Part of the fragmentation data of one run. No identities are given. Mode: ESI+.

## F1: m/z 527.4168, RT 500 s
strong (>30%): 524.3606 524.8629 525.3638
medium (5-30%): 525.8647 521.3647 518.8914
weak (<5%): 522.3541 273.2597 274.2565 519.3931 515.3809 521.8615 249.0635 173.1512 251.1597 149.1316 525.4987 463.3629 364.8798 384.2323 517.8458 393.2401 523.4847 273.2236 295.6990 469.6581 511.8775 523.8851

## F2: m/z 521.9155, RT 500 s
strong (>30%): 510.8910 511.3920 513.3684 173.1533 519.4043 513.8699 519.9062
medium (5-30%): 115.1108 511.8902 231.1933 117.0911 243.1754 514.3721 269.7186 272.1951 233.1749 214.1546 175.1319 301.2178 520.4058 174.1558 298.7388 289.2372 328.2649 272.6995 241.1997 512.3968 463.3597

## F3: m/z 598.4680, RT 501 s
strong (>30%): 596.5053 589.9339 590.4346 215.1628 579.4879 377.7840 447.5455 285.2057 554.3350 570.9106
medium (5-30%): 252.1665 393.2793 560.8370 91.0798 505.3490 157.1191 323.9105 139.1462 206.1417 270.2216 502.8805 592.4166 596.5571 251.1793 284.2563 329.2927 331.2040 408.7580

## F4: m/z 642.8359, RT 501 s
strong (>30%): 637.1487 636.8158 173.1530 638.4673 637.4858 638.8021 117.0905 639.1379 115.1125 298.7420 640.6260
medium (5-30%): 637.8143 214.1578 640.4509 639.7942 270.2195 231.1957 233.1739 241.1975 356.7892 101.0954 272.1929 291.2145 175.1315 185.1346 282.2780 330.2323 313.1996

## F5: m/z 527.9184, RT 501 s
strong (>30%): 524.8617 524.3601 525.3633
medium (5-30%): 273.2539 525.8769 522.3570 518.8871 521.3610 526.4133 177.1108 339.2935 111.1172 133.1021 178.1203 493.3786 519.3923 111.0690 229.1584 303.1988 392.7454 115.1113 231.1944 265.1570 524.4606 257.1730 340.7075 500.7739 526.3615

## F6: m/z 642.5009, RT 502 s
strong (>30%): 638.8019 636.8152 173.1534 117.0912 115.1117 637.1484 175.1327 639.1334
medium (5-30%): 291.2134 637.4794 214.1529 269.7197 638.4695 233.1711 369.2521 485.3423 637.8175 640.6233 231.2001 203.1723 328.2626 301.2199 243.1746 601.4191 640.4459 371.2410 429.2796 639.4717

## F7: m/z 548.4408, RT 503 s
strong (>30%): 539.9117 540.9160 540.4140 542.3945
medium (5-30%): 289.2328 269.7153 115.1102 117.0894 173.1538 214.1511 231.1956 542.8845 369.2602 298.7466 385.8022 461.3492 299.2445 530.4949 541.4080 543.9781 170.1324 273.2235 241.1972 345.2289 416.2809 528.9711 543.3940 159.1166

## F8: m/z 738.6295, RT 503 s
strong (>30%): 145.1219 289.2370 217.1783
medium (5-30%): 173.1522 721.5800 231.1914 233.1741 241.1988 433.3531 175.1328 146.1273 290.2447 361.2904 117.0876 269.7263 298.7459 505.4099 115.1113 177.1147 291.2644 561.9158 272.6947 279.2240 362.2887 330.2423 480.3867 101.0994 272.1828

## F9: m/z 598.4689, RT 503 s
strong (>30%): 157.1199 589.9356 592.9244 590.4434 215.1635 595.4093 262.1957 290.7286 561.2892 596.5026 320.7437 387.3014 526.7329 264.1770 269.7120 337.8767 345.2326 348.7694 115.0729 227.1943 274.1807 293.2050 311.1993 351.2392 387.2349 509.3256 519.0634 533.3645

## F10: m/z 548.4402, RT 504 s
strong (>30%): 539.9113 540.4151 540.9146 542.8903
medium (5-30%): 298.7406 542.3878 173.1528 231.1959 233.1755 327.7607 269.7161 115.1114 117.0902 272.1976 541.4183 289.2338 175.1333 539.9716 543.3953 357.2824 118.0919 428.3001 241.1972 174.1559 301.7160 422.3508 159.1366 201.1117

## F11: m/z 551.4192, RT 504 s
strong (>30%): 548.9290 539.9150 549.4256 548.4274 542.3887 173.1520 540.4139 540.9177
medium (5-30%): 269.7162 231.1950 542.8946 214.1572 233.1723 243.1727 541.4078 175.1267 299.7376 301.7155 549.4719 117.0899 299.2432 232.1960 312.2207 115.1115 298.7356 535.5396 549.2258 225.1730

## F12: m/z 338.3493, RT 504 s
strong (>30%): 303.2972 321.3131 107.0866 212.1970 226.2154 322.3308 135.1149 184.1728 111.0774 128.1079 253.8678 125.0969 167.1323 207.2163 295.2443 240.2256

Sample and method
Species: Homo sapiens
Mass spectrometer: maXis
Study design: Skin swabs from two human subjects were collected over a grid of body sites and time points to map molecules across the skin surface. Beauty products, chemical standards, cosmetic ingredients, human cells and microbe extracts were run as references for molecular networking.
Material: skin swab
Data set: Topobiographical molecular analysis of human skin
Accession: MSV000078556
